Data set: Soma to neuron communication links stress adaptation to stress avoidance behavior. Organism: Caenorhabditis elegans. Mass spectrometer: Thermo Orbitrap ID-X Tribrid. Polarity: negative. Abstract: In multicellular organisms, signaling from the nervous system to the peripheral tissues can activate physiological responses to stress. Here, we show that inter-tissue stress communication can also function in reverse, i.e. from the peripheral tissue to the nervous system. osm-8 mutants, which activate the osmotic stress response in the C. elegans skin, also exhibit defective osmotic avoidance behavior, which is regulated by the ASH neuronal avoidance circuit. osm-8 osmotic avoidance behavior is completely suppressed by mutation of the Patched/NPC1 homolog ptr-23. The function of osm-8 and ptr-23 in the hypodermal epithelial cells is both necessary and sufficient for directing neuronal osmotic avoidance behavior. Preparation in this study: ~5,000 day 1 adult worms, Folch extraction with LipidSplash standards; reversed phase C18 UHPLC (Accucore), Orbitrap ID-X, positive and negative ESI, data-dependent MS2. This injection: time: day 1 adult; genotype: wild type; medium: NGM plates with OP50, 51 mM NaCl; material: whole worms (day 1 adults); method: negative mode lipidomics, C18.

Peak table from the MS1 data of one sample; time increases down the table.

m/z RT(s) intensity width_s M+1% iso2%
391.233 925 5.8e4 35 - -
738.543 927 2.3e5 9 48 -
387.238 927 9.2e4 44 - -
353.160 927 6.3e4 23 - -
346.159 927 6.0e4 70 - -
397.223 927 5.8e4 39 - -
325.275 927 5.1e4 20 - -
1484.106 928 1.8e5 6 90 -
789.540 928 8.2e4 8 - -
573.328 928 5.6e4 24 - -
357.264 928 5.5e4 18 - -
420.232 928 5.5e4 8 - -
369.228 928 5.1e4 43 - -
773.617 930 4.7e5 6 53 -
612.557 930 3.2e5 8 45 -
830.591 930 2.5e5 8 47 -
666.494 930 1.1e5 6 - -
334.159 930 6.7e4 56 - -
311.114 930 6.7e4 157 - -
719.314 930 6.5e4 20 - -
507.245 930 6.1e4 41 - -
415.306 930 5.7e4 12 - -
499.254 930 5.6e4 12 - -
1472.105 930 5.5e4 6 - -
802.640 931 4.6e5 8 54 -
865.636 931 1.3e5 6 - -
471.260 931 1.1e5 119 - -
441.285 931 7.1e4 100 - -
411.202 931 6.0e4 32 - -
427.343 931 5.9e4 65 - -
505.229 931 5.9e4 21 - -
305.124 931 5.9e4 68 - -
257.240 931 5.8e4 21 - -
481.229 931 5.7e4 18 - -
393.213 931 5.4e4 50 - -
577.286 931 5.2e4 20 - -
577.323 931 5.1e4 20 - -
770.531 933 1.5e5 8 - -
684.615 933 1.1e5 6 - -
395.192 933 6.1e4 29 - -
771.635 934 2.0e5 6 57 -
673.556 934 1.3e5 8 50 -
798.601 934 1.1e5 9 - -
471.296 934 5.2e4 30 - -
896.637 936 1.1e5 8 - -
898.653 936 9.3e4 9 - -
864.573 936 7.1e4 8 - -
729.588 937 5.4e5 8 51 -
818.627 937 2.2e5 9 43 -
773.589 937 1.5e5 8 - -
954.641 939 1.7e5 9 52 -
675.520 939 1.6e5 8 47 -
337.236 939 5.2e4 8 - -
625.505 940 4.8e5 15 43 -
856.643 940 1.9e5 8 - -
831.659 940 1.6e5 9 - -
313.078 942 2.6e5 6 - -
365.267 942 8.8e4 9 - -
775.551 942 6.9e4 6 - -
314.010 942 5.8e4 20 - -
624.557 943 4.4e5 9 48 -
716.510 943 1.9e5 8 46 -
910.653 943 1.5e5 8 - -
699.520 943 1.1e5 6 45 -
627.531 943 6.3e4 6 - -
274.101 943 5.5e4 20 - -
416.237 943 5.4e4 18 - -
967.695 945 3.6e5 8 59 -
802.595 945 2.4e5 8 52 -
819.659 946 3.1e5 9 45 -
776.559 946 1.8e5 8 55 -
316.148 946 6.4e4 152 - -
416.022 946 5.9e4 38 - -
432.953 946 5.7e4 27 - -
1324.113 948 1.3e5 6 - -
830.590 948 9.8e4 5 - -
545.296 948 9.1e4 82 - -
409.405 948 6.5e4 17 - -
339.254 948 6.5e4 30 - -
1490.116 949 5.4e5 6 79 35
826.557 949 5.3e5 8 43 -
630.523 949 3.1e5 9 39 -
754.530 949 1.8e5 8 74 -
688.528 949 1.8e5 6 - -
1444.111 949 1.7e5 6 70 -
519.281 949 1.6e5 73 - -
1341.110 949 1.4e5 8 - -
708.538 949 1.4e5 6 - -
377.181 949 1.4e5 82 - -
778.575 949 1.3e5 8 - -
1482.126 949 9.8e4 9 - -
591.302 949 8.2e4 47 - -
462.242 949 7.8e4 71 - -
385.296 949 7.6e4 87 - -
507.244 949 6.7e4 15 - -
327.108 949 5.2e4 14 - -
1461.109 951 3.7e5 6 - -
796.546 951 1.6e5 9 53 -
702.516 951 1.4e5 6 - -
740.603 951 1.2e5 8 42 -
575.344 951 7.1e4 49 - -
1310.096 951 6.9e4 6 - -
469.353 951 6.4e4 14 - -
429.285 951 6.4e4 21 - -
499.291 951 5.7e4 87 - -
455.265 951 5.6e4 23 - -
1498.121 952 1.9e5 8 104 -
343.212 952 1.7e5 49 - -
1470.122 952 1.0e5 8 - -
537.489 952 8.1e4 6 - -
491.286 952 7.3e4 210 - -
413.254 952 7.0e4 39 - -
427.342 952 6.9e4 17 - -
485.312 952 5.9e4 20 - -
397.259 952 5.4e4 29 - -
478.237 952 5.4e4 11 - -
589.323 952 5.3e4 17 - -
834.562 954 2.5e5 8 46 -
849.669 954 2.5e5 9 48 -
954.640 954 1.0e5 8 - -
559.276 954 6.3e4 30 - -
483.332 954 5.7e4 35 - -
359.244 954 5.4e4 32 - -
1487.189 955 2.0e5 8 86 37
786.556 955 6.4e4 8 - -
651.520 957 3.6e5 12 - -
689.567 957 3.0e5 9 29 -
817.643 957 2.0e5 9 39 -
662.549 957 1.3e5 8 - -
772.630 957 1.2e5 6 - -
748.609 957 1.1e5 6 - -
893.673 957 6.3e4 8 - -
409.332 957 5.7e4 12 - -
818.626 957 5.5e4 6 - -
681.603 958 3.9e5 8 50 -
802.596 958 1.0e5 8 58 -
807.615 958 8.8e4 8 - -
341.124 958 5.6e4 91 - -
680.510 960 7.1e4 11 - -
711.614 962 5.2e5 6 38 -
794.570 962 4.3e5 6 49 23
819.657 962 5.5e4 6 - -
893.695 963 3.2e5 8 62 -
620.562 963 2.2e5 6 - -
274.101 963 5.1e4 21 - -
683.558 965 1.9e5 6 - -
559.312 965 8.4e4 113 - -
434.211 965 6.2e4 68 - -
906.666 966 3.0e5 8 70 -
757.621 966 2.2e5 8 50 -
716.602 966 2.0e5 15 51 -
703.564 966 1.9e5 6 - -
945.614 966 1.7e5 6 - -
898.622 966 1.5e5 6 - -
309.280 966 5.7e4 20 - -
830.627 968 3.9e5 9 64 -
922.653 968 3.2e5 9 70 -
834.621 968 2.4e5 9 61 -
798.562 968 1.6e5 12 - -
585.328 968 1.5e5 9 - -
814.595 968 1.3e5 9 - -
332.143 968 9.5e4 140 - -
485.275 968 7.2e4 180 - -
509.260 968 6.8e4 32 - -
385.150 968 6.2e4 26 - -
437.239 968 5.4e4 24 - -
411.311 968 5.3e4 39 - -
798.601 969 1.4e5 6 - -
1432.109 969 1.3e5 6 83 -
309.171 969 9.3e4 422 - -
529.265 969 7.1e4 38 - -
573.291 969 6.5e4 26 - -
1472.140 969 6.0e4 6 - -
499.254 969 5.7e4 23 - -
459.296 969 5.3e4 76 - -
796.547 971 2.7e5 8 55 -
943.670 971 1.8e5 12 74 -
836.577 971 1.7e5 8 - -
325.166 971 1.4e5 116 - -
395.192 971 7.6e4 72 - -
353.160 971 5.5e4 21 - -
257.240 971 5.1e4 44 - -
393.213 971 5.1e4 18 - -
687.520 972 2.8e5 8 - -
677.491 972 2.7e5 6 - -
726.625 972 1.3e5 6 - -
537.347 972 9.5e4 24 - -
451.218 972 7.7e4 181 - -
713.535 972 6.8e4 9 - -
387.275 972 6.8e4 39 - -
397.296 972 6.1e4 49 - -
782.570 974 4.5e5 6 47 -
763.551 974 2.2e5 8 - -
898.653 974 1.5e5 12 70 -
519.244 974 8.0e4 240 - -
529.301 974 6.2e4 24 - -
551.271 974 5.4e4 35 - -
852.572 975 2.6e5 9 49 -
811.594 975 2.0e5 8 35 -
822.562 975 1.5e5 8 70 -
